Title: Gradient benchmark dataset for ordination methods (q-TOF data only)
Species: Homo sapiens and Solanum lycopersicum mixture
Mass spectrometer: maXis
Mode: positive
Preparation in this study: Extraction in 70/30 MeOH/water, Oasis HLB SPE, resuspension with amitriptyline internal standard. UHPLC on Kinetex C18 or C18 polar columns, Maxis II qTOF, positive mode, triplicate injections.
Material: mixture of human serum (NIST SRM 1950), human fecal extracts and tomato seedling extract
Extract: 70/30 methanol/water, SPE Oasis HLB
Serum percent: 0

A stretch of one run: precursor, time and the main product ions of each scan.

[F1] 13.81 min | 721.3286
strong (>30%): 553.3804 554.3893
medium (5-30%): 86.0991 137.1303 148.9980 150.0611 249.1924 429.3611 555.3795 621.4115

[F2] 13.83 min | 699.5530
strong (>30%): 321.2404 401.2657
medium (5-30%): 322.2397 402.2704 403.2700 597.4811
weak (<5%): 97.1012 113.0568 119.0845 125.0041 125.0193 135.1205 161.1323 203.1603 299.2238 311.2628 319.2628 323.2457 347.2212 359.0092 401.2009 415.2444 621.4787 639.4998 640.5106 641.5121 642.5037 697.4966

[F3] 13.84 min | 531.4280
strong (>30%): 164.0836 165.0898 265.1085 430.3815
medium (5-30%): 111.1168 147.0790 149.0948 166.0959 205.1209 238.2528 257.2614 262.2480 266.1090 431.3798 510.4844 511.4891
weak (<5%): 101.0283 109.0554 121.0621 137.0656 177.0904 189.1318 206.1262 256.2692 404.7045 432.3842 494.4917 529.4598

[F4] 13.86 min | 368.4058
strong (>30%): 130.1569 256.2656 312.3242 313.3310
medium (5-30%): 105.0745 123.0396 144.1389

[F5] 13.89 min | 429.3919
strong (>30%): 165.0910
medium (5-30%): 137.0959 139.0760 149.0961 151.0774 163.1104 175.1133 177.0902 177.1274 178.0942 187.1137 190.0999 191.1065 201.1246 205.1200 219.1359
weak (<5%): 135.0806 137.0589 163.0714 164.0859 166.0945 174.1113 191.1421 192.1140 215.1427 219.1034 233.1512 247.1662

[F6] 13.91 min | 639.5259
strong (>30%): 145.0632 237.2176 294.2467 321.2415 323.2517 365.2634
medium (5-30%): 84.0882 109.1031 219.2202 251.2415 306.1375 322.2368 434.2972 636.5143

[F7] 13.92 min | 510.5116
strong (>30%): 264.2708
medium (5-30%): 135.1211 236.2380 250.2536 252.2690 256.2642 265.2725 282.2798 283.2654
weak (<5%): 269.1391 436.2407

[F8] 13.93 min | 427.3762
strong (>30%): 165.0913
medium (5-30%): 107.0848 137.0931 149.0975 163.1130 164.0776 166.0925 177.0913 203.1084 205.1251 217.1250
weak (<5%): 124.0754 163.0815 173.0892 175.1171 176.0856 177.1291 187.1094 189.0921 189.1252 190.0961 191.1071 191.1474 201.1229 219.1364 233.1532 247.1597

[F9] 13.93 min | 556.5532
strong (>30%): 252.2686 270.2779 538.5232
medium (5-30%): 96.0681 111.1182 125.0970 170.1186 240.2702 251.2444 252.2256 253.2707 264.2737 268.2657 271.2832 288.2917 294.2841 312.2896 313.2959 378.1791 502.5088 520.5153 521.5049 538.4170 538.4602 539.5284

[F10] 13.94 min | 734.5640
strong (>30%): 151.1501 182.0776 380.2556 454.3063

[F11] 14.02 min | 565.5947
strong (>30%): 282.2792 310.3131
medium (5-30%): 281.2998 283.2828 284.2957 299.3035 309.3256 310.2538 311.3108 327.3407 328.3406
weak (<5%): 224.1336 300.3156 312.3008 329.3474

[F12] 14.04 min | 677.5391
strong (>30%): 401.2647 435.2842 590.4716
medium (5-30%): 119.0833 128.0273 159.1139 301.2551 310.3174 348.2526 436.2874 572.4540 591.4727 659.5019 675.5427

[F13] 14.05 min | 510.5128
strong (>30%): 208.2057 236.2381 264.2696
medium (5-30%): 196.2055 209.2113 224.2388 226.2159 237.2419 254.2509 265.2749
weak (<5%): 95.0727 96.0795 107.0863 121.1012 123.1175 173.9975 209.0797 225.2431 227.2155 228.2327 246.2386 252.2680 256.2728 270.2825 282.2817 283.2664 284.2709 284.2984

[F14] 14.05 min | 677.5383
strong (>30%): 128.0314 435.2847 436.2895 590.4813 659.5019
medium (5-30%): 171.1205 301.2577 348.2575 377.2677 401.2749 417.2737 437.2857 572.4599 590.4028 591.4882 592.4756 616.4883 675.4053 675.5121

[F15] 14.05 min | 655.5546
strong (>30%): 145.0600 233.2279 251.2361 280.2628 308.2576 395.2917 413.3046
medium (5-30%): 88.0392 95.0851 106.0496 109.1027 116.0342 121.1038 125.0948 135.1171 149.1329 163.0718 171.0386 234.2304 252.2388 281.2668 298.2779 309.2575 326.2672 327.2715 330.2693 396.2972 414.2838

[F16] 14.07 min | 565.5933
strong (>30%): 282.2794 310.3113
medium (5-30%): 281.2965 283.2817 299.3068 309.3274 311.3141 327.3385
weak (<5%): 109.0981 300.3063 312.3168 328.3458

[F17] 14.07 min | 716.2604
strong (>30%): 237.0795 299.0640 355.0745 356.0754 359.0295
medium (5-30%): 145.1041 167.0536 223.0636 224.0701 225.0364 238.0793 239.1005 264.2791 265.2528 281.0527 285.0108 286.0082 300.0616 301.0528 303.0197 357.0599 360.0347 361.0268 373.0812 418.2988 429.0925 430.0927 713.5460

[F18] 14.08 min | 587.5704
strong (>30%): 558.0146
medium (5-30%): 133.1016 352.0262 393.9630 496.0111 586.0387

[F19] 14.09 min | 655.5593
strong (>30%): 106.0494 145.0604 233.2275 251.2375 280.2635 308.2589 326.2669 395.2920 413.3023
medium (5-30%): 97.1010 109.0988 111.1158 116.0320 135.1153 137.1298 163.0683 163.1497 234.2301 252.2415 281.2667 298.2719 309.2638 312.2519 327.2720 330.2659 396.2920 414.3074 637.5117

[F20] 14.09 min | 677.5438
strong (>30%): 435.2839 590.4771
medium (5-30%): 128.0318 348.2516 417.2755 436.2839 572.4695 591.4774 615.5117 659.5013 660.4977
weak (<5%): 110.0187 330.2439 349.2588 361.2334 405.2822 418.2716 544.4689 590.3580 592.4934 675.4339

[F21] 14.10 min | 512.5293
strong (>30%): 242.2462 252.2695 270.2778 494.4919
medium (5-30%): 137.1314 208.2052 209.0817 240.2697 241.2686 243.2464 253.2731 256.2613 257.2623 271.2790 272.2798 283.2608 288.2842 476.4791 477.4887 495.4926

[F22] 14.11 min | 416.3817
strong (>30%): 151.0744
medium (5-30%): 119.0864 150.0639 152.0802 153.0837 163.0796 177.0911 191.1075 192.1082
weak (<5%): 91.0570 105.0678 108.0570 109.0620 149.0968 153.0605 161.0956 164.0848 193.0912

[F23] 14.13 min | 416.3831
strong (>30%): 151.0754
medium (5-30%): 150.0675 152.0819 177.0902 191.1054
weak (<5%): 95.0835 119.0867 122.0727 123.0810 135.0806 137.0608 138.0652 163.0753 164.0831 173.0958 176.0841 178.0952 192.1103 205.1241 206.1221

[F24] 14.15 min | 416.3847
strong (>30%): 151.0753
medium (5-30%): 150.0673 152.0803 177.0910 191.1068
weak (<5%): 95.0855 122.0725 123.0796 135.0791 137.0611 138.0665 153.0832 163.0735 163.1124 164.0823 176.0837 192.1104 205.1218

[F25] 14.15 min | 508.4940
strong (>30%): 236.2378
medium (5-30%): 224.2340 237.2379 254.2512
weak (<5%): 82.0643 263.1389

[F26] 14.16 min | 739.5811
strong (>30%): 461.2897 462.2954
medium (5-30%): 115.0794 190.1176 342.2849 359.2530 385.3416 463.2990 637.5052 647.4190 681.5564 737.5256

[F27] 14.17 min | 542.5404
strong (>30%): 252.2687 270.2799 524.5035
medium (5-30%): 97.1017 123.1175 173.1017 236.9892 237.2193 240.2658 241.2648 251.0025 253.2739 254.2484 256.2643 264.9738 271.2813 272.2601 283.2652 284.2976 288.2924 311.2955 312.2535 506.4965 507.4865 513.2644 525.5079 526.5000 540.5520

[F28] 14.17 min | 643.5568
strong (>30%): 282.2864 323.2612 393.0611

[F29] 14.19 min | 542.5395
strong (>30%): 252.2690 270.2786 524.5027
medium (5-30%): 95.0846 240.2686 253.2715 256.2625 271.2820 272.2585 506.4933 525.5046 526.5060
weak (<5%): 97.0955 123.1159 137.1315 219.2109 226.2550 241.2690 254.2466 254.2750 255.2490 273.2625 283.2595 288.2891 311.2935 476.4808 507.4991 540.5314

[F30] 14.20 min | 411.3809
strong (>30%): 109.0632
medium (5-30%): 97.0642 107.0858 121.0996 123.0783 131.0887 133.0993 135.1167 143.0869 145.1041 147.1149 149.0937 149.1297 163.1189 163.1511 173.1290 175.1440 185.1314 199.1497 203.1319 203.1791 211.1511 213.1666 219.2082 227.1804 253.2028 299.2338 393.3538

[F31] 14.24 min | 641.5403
strong (>30%): 321.2444 323.2552
medium (5-30%): 325.1563 365.2722 422.9549 639.5024

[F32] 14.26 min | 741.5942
strong (>30%): 639.5208 640.5269 679.4937

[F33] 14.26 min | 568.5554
strong (>30%): 264.2678 282.2814 283.2813 310.3115 311.3120
medium (5-30%): 252.2687 265.2719 266.2784 281.2932 284.2888 299.3097 300.3145 309.3289 327.3337 520.5206
weak (<5%): 253.2753 312.3206 328.3313 568.5515

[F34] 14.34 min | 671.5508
strong (>30%): 277.2509 377.2690
medium (5-30%): 147.1219 217.0890 277.2113 295.2707 308.2684 309.2473 310.2378 321.2390 401.2209 611.4952 669.5127

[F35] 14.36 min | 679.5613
strong (>30%): 377.2664 378.2648 401.2676 402.2733 677.5228
medium (5-30%): 91.0554 95.0867 119.0863 203.1153 303.2680 321.2445 321.2763 403.2876 421.2721 590.5025 676.5224

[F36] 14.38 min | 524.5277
strong (>30%): 264.2691
medium (5-30%): 252.2714 265.2715 282.2802
weak (<5%): 97.0997 137.1366 236.2335 242.2479 252.2011 253.2741 265.2353 266.2699 283.2898

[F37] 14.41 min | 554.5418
strong (>30%): 252.2708 264.2698 265.2719
medium (5-30%): 253.2683 264.2311 282.2790
weak (<5%): 121.0968 219.2212 227.0809 254.2749 266.2760 270.2801 283.2812 518.4857

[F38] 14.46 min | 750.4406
strong (>30%): 709.3801 710.3835 711.3782
medium (5-30%): 695.3408 711.2614 712.3827
weak (<5%): 148.9965 415.3088 712.4443 713.3982

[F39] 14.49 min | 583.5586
strong (>30%): 135.1155 247.2419 265.2532
medium (5-30%): 81.0525 95.0862 107.0768 109.1001 111.0804 121.1007 139.1109 149.1299 151.1493 153.1292 163.1442 167.1430 177.1633 181.1606 185.1513 191.1800 195.1778 205.1946 223.2483 227.2071 248.2480 266.2524 283.2642 284.2682 558.0146

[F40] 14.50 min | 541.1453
strong (>30%): 256.2677 282.2804 283.2701 284.2955 301.0647 311.2920
medium (5-30%): 88.0784 135.1174 168.0476 169.0548 181.0779 257.2589 285.3039 299.0558 302.3134 312.3045 417.0302 521.5164

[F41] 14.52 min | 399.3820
strong (>30%): 97.0627 109.0632
medium (5-30%): 109.0988 110.0671 121.0628 123.0819 123.1168 133.9727 135.1030 144.9942 145.0985 149.0942 149.1320 158.1073 159.1107 161.1360 163.1100 173.1016 199.1458 201.1675 203.1441 256.2157 341.3267 381.3557
weak (<5%): 108.9032 259.2081 273.2196 373.9690

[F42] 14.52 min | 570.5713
strong (>30%): 266.2842 284.2955 534.5211 552.5355
medium (5-30%): 95.0840 107.0863 240.2778 254.2847 255.2846 267.2899 268.2635 269.2775 272.2594 285.2982 302.3095 310.2761 311.2847 326.3117 327.3123 516.5208 535.5281 552.4653 553.5363 554.5529
weak (<5%): 361.2966

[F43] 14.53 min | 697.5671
strong (>30%): 83.0166 131.0853 135.1156 176.1141 249.1084 261.1928 303.2651 335.2577 414.2985 573.4931 695.5275

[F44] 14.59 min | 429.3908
strong (>30%): 165.0914
medium (5-30%): 137.0944 149.0964 163.1130 164.0843 166.0932 175.1143 177.0907 178.0936 191.1083 201.1263 205.1230 215.1417 219.1403 233.1524
weak (<5%): 121.0624 150.1016 151.0748 159.1246 163.0719 173.0993 177.1227 187.1113 189.1288 204.1130 247.1687 303.2348 427.2945

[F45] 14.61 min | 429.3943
strong (>30%): 165.0911
medium (5-30%): 149.0960 163.1115 164.0835 166.0953 177.0908 191.1083 205.1219
weak (<5%): 136.0861 137.0958 139.0754 159.1157 173.0942 173.1315 175.1110 177.1243 178.0941 179.1050 187.1113 189.1252 192.1105 201.1279 204.1148 206.1248 215.1443 219.1395 233.1538 275.2016

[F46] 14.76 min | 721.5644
strong (>30%): 148.9954 173.0979 359.2582 445.2992 446.2883 447.3033 655.4818 656.5102
medium (5-30%): 133.0902 148.1235 253.2008 373.2293 573.5137

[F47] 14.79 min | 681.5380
strong (>30%): 401.2666
medium (5-30%): 402.2695
weak (<5%): 113.0602 125.0228 135.1152 299.2319 321.2370 401.1693 402.2051 403.2740 579.4711

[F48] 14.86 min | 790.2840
strong (>30%): 237.0794 299.0628 355.0697 359.0314
medium (5-30%): 147.0631 149.0302 167.0587 223.0647 225.0443 238.0835 239.0900 281.0606 285.0089 303.0174 356.0717 357.0715 360.0261 361.0284 371.0823 372.1011 373.0891 415.0403 416.0370 429.0867 430.0865 445.1278 621.4885 787.5586

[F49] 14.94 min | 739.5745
strong (>30%): 277.1040 345.2362 703.5305

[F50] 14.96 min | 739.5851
strong (>30%): 377.2767 679.5407 737.4769 737.5336

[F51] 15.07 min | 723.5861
strong (>30%): 361.2715 445.2966 446.2972
medium (5-30%): 151.0753 595.4655 596.4712 599.4813 664.5306 721.5377
